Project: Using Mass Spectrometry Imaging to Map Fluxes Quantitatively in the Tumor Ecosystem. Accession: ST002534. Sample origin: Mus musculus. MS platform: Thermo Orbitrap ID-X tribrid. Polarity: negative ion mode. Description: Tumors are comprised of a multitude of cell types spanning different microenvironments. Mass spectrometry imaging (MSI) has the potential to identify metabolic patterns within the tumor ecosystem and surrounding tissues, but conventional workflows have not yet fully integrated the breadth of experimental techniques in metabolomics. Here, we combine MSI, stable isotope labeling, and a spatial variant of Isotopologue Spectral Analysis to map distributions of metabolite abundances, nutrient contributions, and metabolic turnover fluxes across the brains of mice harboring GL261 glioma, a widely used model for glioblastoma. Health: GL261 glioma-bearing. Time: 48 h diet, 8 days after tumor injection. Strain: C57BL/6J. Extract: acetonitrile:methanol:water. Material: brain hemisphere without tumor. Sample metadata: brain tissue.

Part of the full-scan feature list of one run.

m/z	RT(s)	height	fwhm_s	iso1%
101.061	886	1.7e3	16	-
91.030	886	1.4e3	20	-
112.986	888	1.4e4	52	-
116.928	888	1.0e4	12	-
96.977	888	5.1e3	20	-
75.962	888	4.1e3	40	-
116.035	888	2.5e3	32	-
154.947	888	2.4e3	18	-
162.982	888	2.4e3	14	-
99.926	888	2.1e3	12	-
109.041	888	2.1e3	32	-
129.056	888	1.8e3	12	-
94.998	888	1.4e3	28	-
91.040	890	5.0e3	36	-
116.959	890	2.6e3	57	-
105.936	892	6.8e3	22	-
94.030	892	2.1e3	24	-
118.009	894	2.1e3	30	-
74.025	895	2.7e3	28	-
87.045	895	2.3e3	59	-
461.866	895	1.4e3	14	-
98.025	897	5.5e3	16	-
178.051	897	4.5e3	43	-
138.935	897	4.1e3	63	-
97.041	897	2.3e3	12	-
83.025	899	6.3e3	18	-
99.926	899	3.1e3	32	-
90.971	901	6.5e3	8	-
93.019	901	6.0e3	32	-
154.960	901	3.0e3	14	-
86.025	901	1.9e3	54	-
91.030	901	1.7e3	47	-
191.020	903	1.6e4	20	-
157.123	903	5.7e3	12	-
350.914	903	4.9e3	32	-
125.900	903	4.3e3	44	-
107.934	903	4.3e3	38	-
158.950	903	4.1e3	55	-
96.960	903	4.1e3	44	-
125.899	903	3.4e3	34	-
75.009	903	2.9e3	14	-
120.972	903	2.3e3	12	-
179.056	903	2.2e3	26	-
586.822	903	1.6e3	14	-
504.828	903	1.5e3	8	-
129.056	905	2.3e3	26	-
144.975	907	6.0e3	12	-
88.988	907	3.1e3	72	-
96.970	907	2.8e3	46	-
115.040	907	2.1e3	56	-
82.030	907	2.1e3	20	-
114.936	907	2.0e3	22	-
770.761	907	1.6e3	26	-
113.024	907	1.6e3	40	-
472.857	907	1.5e3	61	-
133.014	909	6.6e3	18	-
234.920	909	6.4e3	80	-
142.051	909	2.3e3	22	-
216.922	909	2.1e3	32	-
513.835	909	1.6e3	22	-
255.229	909	1.5e3	28	-
157.123	911	5.1e3	16	-
91.040	911	5.0e3	22	-
124.040	911	2.7e3	26	-
112.052	913	1.2e4	12	-
107.934	913	4.5e3	22	-
85.030	913	4.4e3	24	-
90.971	915	7.1e3	30	-
117.929	915	5.0e3	8	-
162.982	915	3.0e3	37	-
74.025	915	2.8e3	22	-
160.949	915	2.3e3	35	-
571.831	915	1.8e3	65	-
173.496	917	4.8e3	16	-
102.056	917	2.9e3	26	-
724.832	917	2.1e3	26	-
87.009	919	6.8e3	43	-
95.980	919	6.7e3	22	-
96.960	919	4.8e3	41	-
93.009	919	3.0e3	44	-
154.947	919	2.6e3	36	-
91.021	921	2.0e4	10	-
179.056	921	2.3e3	28	-
129.019	921	1.8e3	59	-
74.993	921	1.8e3	10	-
98.025	923	6.0e3	10	-
148.040	923	4.0e3	61	-
80.965	923	3.3e3	41	-
121.029	923	3.2e3	24	-
87.003	923	2.8e3	34	-
120.972	923	2.3e3	24	-
112.052	925	1.4e4	16	-
172.958	925	2.8e3	18	-
109.041	925	1.9e3	30	-
559.857	925	1.6e3	81	-
136.040	925	1.6e3	20	-
83.025	927	6.8e3	28	-
92.025	927	4.6e3	18	-
170.997	927	2.2e3	20	-
86.025	927	1.8e3	16	-
